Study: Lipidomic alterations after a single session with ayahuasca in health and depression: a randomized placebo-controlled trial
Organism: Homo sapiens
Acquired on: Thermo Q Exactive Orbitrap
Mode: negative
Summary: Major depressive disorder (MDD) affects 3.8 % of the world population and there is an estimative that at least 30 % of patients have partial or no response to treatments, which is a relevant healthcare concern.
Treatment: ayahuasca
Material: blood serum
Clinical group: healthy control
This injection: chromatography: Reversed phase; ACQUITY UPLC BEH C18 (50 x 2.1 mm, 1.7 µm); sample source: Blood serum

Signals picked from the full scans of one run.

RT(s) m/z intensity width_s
367 140.9721 1.1e5 16
367 221.9993 9.9e4 68
367 225.1133 9.0e4 26
367 357.1920 8.0e4 36
367 512.8384 7.8e4 23
367 480.3096 1.0e5 5
368 246.9941 9.3e4 35
369 547.3116 1.3e5 22
370 141.0113 2.4e5 14
370 457.9982 8.4e4 23
370 216.9856 8.2e4 9
370 333.1556 7.8e4 22
370 146.9598 1.3e5 21
370 453.2887 1.2e5 25
370 356.9771 7.5e4 7
371 275.0263 9.1e4 50
371 465.2797 9.0e4 10
371 604.3621 8.8e4 10
372 249.1496 8.4e4 77
372 492.2469 8.0e4 10
373 229.1078 8.7e4 33
373 290.9059 8.4e4 19
373 217.0171 1.3e5 11
375 300.0807 9.8e4 11
375 442.9796 1.2e5 27
375 257.1031 9.7e4 46
375 597.2172 8.7e4 28
375 165.0408 8.1e4 52
376 176.9809 9.3e4 45
377 216.9184 1.4e5 32
378 285.2072 7.9e4 48
378 127.0764 7.9e4 81
380 403.3066 3.4e5 6
382 216.9944 2.7e5 95
382 356.9772 8.7e4 38
383 189.9795 7.8e4 12
384 345.1554 7.8e4 18
384 216.9889 1.4e5 24
385 319.0338 8.7e4 7
386 217.0902 1.0e5 6
386 316.9246 8.4e4 10
386 283.1915 8.1e4 68
387 141.0112 2.4e5 23
387 233.9785 9.7e4 26
387 403.1970 8.8e4 12
387 290.9058 8.5e4 21
387 168.0302 9.6e4 95
387 347.8781 9.3e4 16
387 251.1482 9.1e4 50
388 255.9606 8.7e4 62
389 219.9991 9.1e4 39
391 364.9281 8.8e4 47
391 226.1451 8.5e4 7
391 139.0071 8.0e4 60
392 118.0411 1.1e5 30
392 237.9504 8.1e4 17
394 140.9721 1.3e5 38
394 289.9086 1.2e5 158
394 141.0244 1.1e5 40
395 148.9701 2.9e5 120
395 216.9188 1.3e5 26
395 389.1820 8.5e4 25
395 141.0111 2.5e5 12
395 172.1060 9.6e4 7
395 415.2337 8.1e4 46
395 173.0454 7.6e4 12
396 146.9598 1.4e5 46
396 624.2360 1.3e5 26
396 311.2956 1.1e5 14
396 532.9813 1.0e5 28
398 580.3619 1.2e5 10
398 230.0281 9.1e4 11
398 387.2026 9.3e4 68
398 407.2818 9.0e4 13
399 357.1918 1.0e5 30
399 300.0809 9.2e4 14
400 423.3844 9.7e4 52
401 224.0233 7.9e4 44
402 777.4083 4.2e5 7
402 750.3893 4.2e5 5
402 774.4335 1.7e5 7
402 141.0628 9.7e4 5
402 378.9850 8.8e4 38
402 315.1812 8.7e4 7
403 141.0112 2.5e5 31
403 157.0356 7.7e4 32
404 229.0446 7.5e4 30
405 236.9531 1.1e5 92
405 189.0073 7.7e4 24
406 209.0043 9.6e4 80
406 465.3350 1.1e5 10
406 183.0046 8.3e4 49
407 407.2652 9.2e4 74
407 490.8727 8.1e4 39
408 141.0615 1.2e5 35
409 146.9609 9.4e4 7
409 246.9941 9.3e4 26
409 431.2286 8.2e4 40
409 359.2080 7.9e4 4
410 173.0454 8.4e4 18
411 465.2798 1.2e5 15
411 225.1495 8.3e4 21
411 451.8751 7.5e4 18
412 169.0169 8.1e4 28
412 221.0666 7.7e4 35
414 183.0330 8.6e4 10
414 255.9605 7.6e4 24
414 543.2292 7.6e4 5
414 229.1079 7.6e4 31
415 469.3115 1.1e5 34
415 253.1444 8.4e4 7
417 591.2796 7.7e4 13
418 344.9989 9.9e4 22
418 142.0121 8.3e4 83
418 301.0777 7.5e4 15
419 146.9720 1.4e5 115
419 140.9717 1.2e5 36
420 143.9914 4.3e5 3
420 132.8678 2.9e5 77
420 712.3356 1.0e5 9
420 153.0921 9.5e4 37
420 257.2395 9.2e4 45
420 125.0432 8.5e4 21
420 331.1764 8.0e4 54
421 480.3093 1.2e5 10
421 243.1601 9.0e4 15
422 597.2174 1.1e5 30
422 424.8563 8.8e4 74
423 231.0873 8.9e4 109
423 165.0408 8.4e4 63
423 327.2541 8.1e4 27
423 259.1551 8.1e4 18
423 636.3493 3.4e5 11
423 540.3302 2.1e5 10
423 530.3016 1.1e5 12
423 145.0869 9.2e4 136
423 445.2432 9.0e4 8
424 315.9273 2.4e5 158
425 125.9001 9.7e4 12
425 171.0663 9.2e4 7
425 393.2778 3.9e5 7
425 334.8967 2.2e5 112
425 403.3064 1.4e5 6
425 237.9504 9.2e4 43
425 442.8665 9.2e4 116
425 187.1340 8.9e4 88
425 407.2652 8.9e4 28
425 376.8912 8.4e4 15
425 492.2466 7.8e4 34
426 276.9313 9.8e4 21
427 356.9770 8.5e4 5
428 512.8384 7.6e4 27
429 364.8891 4.3e5 120
429 236.9530 1.2e5 23
430 465.3418 1.7e5 95
430 758.4385 1.3e5 4
431 761.4134 3.1e5 7
431 734.3941 2.8e5 7
431 190.8945 1.4e5 77
431 393.9049 1.4e5 10
431 269.0131 9.6e4 38
431 140.9128 1.2e5 83
432 157.0058 1.1e5 27
432 217.0901 1.0e5 24
433 216.9888 1.0e5 4
433 204.0263 8.7e4 18
433 364.9281 7.8e4 20
434 581.3653 2.4e5 13
434 219.9991 8.6e4 27
434 255.9606 7.5e4 16
435 153.0920 8.1e4 3
435 255.1239 7.8e4 63
437 149.0607 7.7e4 13
437 230.0281 7.6e4 27
438 146.9598 1.3e5 12
438 125.9002 9.8e4 10
438 846.6142 8.0e4 15
439 141.0115 2.5e5 33
440 146.9606 1.0e5 7
440 532.9812 9.0e4 19
440 275.0263 8.8e4 37
440 385.9706 1.2e5 37
440 188.9718 8.1e4 17
440 476.9848 7.9e4 21
441 369.3010 9.4e4 108
441 221.0665 8.6e4 7
442 352.9488 9.4e4 46
442 233.9785 8.3e4 52
442 251.1482 8.3e4 12
443 118.0411 1.0e5 31
444 430.8354 1.0e5 118
444 216.9161 9.8e4 13
445 431.2284 8.3e4 21
445 185.0278 9.7e4 18
445 257.1030 9.3e4 6
446 673.4322 1.2e5 4
446 415.2342 9.2e4 13
446 522.2387 9.0e4 44
447 471.2812 2.8e5 10
447 387.2026 9.0e4 16
447 213.0155 8.6e4 20
448 591.2798 3.8e5 5
448 513.3024 3.4e5 5
448 496.3130 3.3e5 7
448 510.3291 2.0e5 7
448 445.2573 1.6e5 7
448 318.0365 1.6e5 4
448 141.0616 1.2e5 27
448 531.2834 1.2e5 9
448 104.3320 1.1e5 6
448 435.8617 9.3e4 4
448 327.2541 8.8e4 13
448 213.1134 8.7e4 17
448 229.0445 8.0e4 23
448 542.3000 7.6e4 9
448 420.2968 3.7e5 7
448 282.9713 1.4e5 10
448 116.9286 1.3e5 4
448 302.9990 1.3e5 4
448 129.0193 1.3e5 11
448 329.1606 9.9e4 116
448 183.0047 8.8e4 12
448 301.0106 8.7e4 26
448 274.9622 8.4e4 24
448 161.0455 7.7e4 36
448 319.0338 7.6e4 15
448 234.9286 7.6e4 25
449 252.9787 1.9e5 18
449 200.9451 1.4e5 18
449 508.3562 1.2e5 6
449 149.0094 1.0e5 15
449 171.0663 1.0e5 47
449 154.9440 9.6e4 6
449 159.9755 8.4e4 6
449 229.1079 8.3e4 24
449 218.9632 7.9e4 10
450 141.0111 2.7e5 6
450 593.2772 1.5e5 7
450 271.2281 1.2e5 22
450 285.2075 1.1e5 18
450 400.3066 1.1e5 5
450 173.0454 1.0e5 48
451 134.8652 1.6e5 10
451 417.0955 1.5e5 4
451 287.0446 1.0e5 15
451 125.0431 9.3e4 33
451 100.9336 9.2e4 6
451 375.2933 8.1e4 19
451 301.1656 7.7e4 12
451 389.0764 7.6e4 10
451 178.9631 1.1e5 13
451 476.9845 9.2e4 20
451 259.1188 8.8e4 120
451 221.9994 8.2e4 29
452 158.9889 1.1e5 14
452 255.9605 8.0e4 18
453 136.0165 8.0e4 18
453 175.0975 8.0e4 89
453 194.9279 8.0e4 5
454 140.9727 1.2e5 18
454 216.9191 1.2e5 18
454 190.8946 9.9e4 24
454 224.0232 9.4e4 35
454 203.0297 1.1e5 13
454 217.0903 8.2e4 6
456 146.9720 1.2e5 21
456 336.9517 7.9e4 12
456 204.0264 7.8e4 6
456 142.9097 7.5e4 15
458 217.0180 1.0e5 5
458 253.1445 8.0e4 14
458 165.0408 7.9e4 13
459 146.9599 1.1e5 14
459 169.1234 7.9e4 9
459 313.2385 7.8e4 13
461 141.0111 2.3e5 10
461 197.9631 1.2e5 18
461 211.9313 7.8e4 10
462 146.9599 1.1e5 17
462 237.9504 8.9e4 12
462 257.2397 8.5e4 13
462 111.0200 8.2e4 16
462 531.2836 8.1e4 7
462 227.1290 9.9e4 26
463 336.8937 7.8e4 25
464 469.8851 1.1e5 27
464 172.1060 8.1e4 66
464 243.1601 7.5e4 35
465 396.1459 9.3e4 18
465 141.0626 1.1e5 16
465 140.9736 8.1e4 6
466 141.0124 1.7e5 5
466 465.2797 1.7e5 22
466 470.2604 8.6e4 15
466 294.1792 7.5e4 13
467 355.9778 3.8e5 149
467 442.8666 9.9e4 19
467 445.2430 8.0e4 7
468 125.9002 9.8e4 8
468 184.0980 8.3e4 6
468 303.1451 8.0e4 4
468 433.9556 7.6e4 20
468 316.9247 7.5e4 19
469 141.0112 2.6e5 13
469 385.9705 1.0e5 31
469 229.0447 9.2e4 14
469 290.9057 7.9e4 22
470 435.8607 9.2e4 16
471 430.8354 1.1e5 25
471 580.3624 1.5e5 12
471 141.0532 1.3e5 32
471 130.9922 1.3e5 29
471 520.4004 1.3e5 6
471 246.9942 8.3e4 55
471 301.1656 7.6e4 16
472 352.9489 9.5e4 21
472 229.1079 9.1e4 16
472 512.8384 8.0e4 13
473 345.1554 9.8e4 53
473 817.5784 9.0e4 7
473 621.2076 8.7e4 12
474 302.9989 7.9e4 11
474 467.2862 1.6e5 37
474 275.0264 1.1e5 28
476 624.2362 1.9e5 17
476 255.1239 9.6e4 27
477 127.0764 8.8e4 7
477 465.0326 8.8e4 7
477 303.1448 8.6e4 7
477 389.1821 8.0e4 4
477 625.2375 1.3e5 18
477 141.0615 1.1e5 29
477 569.2225 1.0e5 21
477 118.0411 9.1e4 18
477 203.0296 8.5e4 19
477 494.8273 7.9e4 7
478 461.2402 1.1e5 9
478 568.2258 9.6e4 24
478 253.1445 8.5e4 6
478 345.1920 8.2e4 7
479 229.1444 9.6e4 27
479 287.0447 9.5e4 7
479 171.0201 9.1e4 13
479 572.8042 8.5e4 7
479 429.2122 8.4e4 20
479 215.1652 1.0e5 15
479 249.1496 8.4e4 27
480 401.2186 1.4e5 21
480 465.5836 1.3e5 5
480 257.2396 1.2e5 21
480 243.1602 1.1e5 18
480 140.9734 1.0e5 5
480 341.1962 9.5e4 19
480 255.9608 8.7e4 11
480 459.2610 7.8e4 7
481 295.9200 8.9e4 4
482 548.2581 3.5e5 43
482 817.5787 1.4e5 7
482 223.0277 1.1e5 16
482 431.2282 1.0e5 17
482 490.8722 9.6e4 10
482 141.0112 2.5e5 12
482 465.0323 1.7e5 4
482 285.2074 1.2e5 22
482 415.1977 1.2e5 32
482 487.2090 1.1e5 7
482 538.9991 1.1e5 9
483 845.6114 4.7e5 41
483 567.2245 2.4e5 30
483 387.2029 1.3e5 12
483 229.0447 8.0e4 10
484 417.3392 1.2e5 11
484 255.1241 1.1e5 10
484 259.1552 1.0e5 22
484 299.1864 8.8e4 4
484 316.9247 8.5e4 6
484 303.1817 8.1e4 7
485 351.2206 1.6e5 34
485 465.3612 1.1e5 6
485 319.0339 1.3e5 21
485 445.2429 1.1e5 10
485 154.9984 1.0e5 5
485 408.8693 9.7e4 31
485 134.8651 8.9e4 13
486 522.2388 2.3e5 37
486 283.1554 1.3e5 15
486 463.3276 1.2e5 4
486 289.1291 9.2e4 5
486 543.3210 8.5e4 7
486 352.9490 8.0e4 4
487 685.6002 1.5e5 17
487 495.3172 1.0e5 4
487 333.1553 1.0e5 10
487 331.1764 1.0e5 6
487 341.2700 9.3e4 21
487 327.2540 9.2e4 29
488 597.2179 2.1e5 34
488 660.5534 2.0e5 13
488 285.2708 1.5e5 7
488 100.9336 1.0e5 9
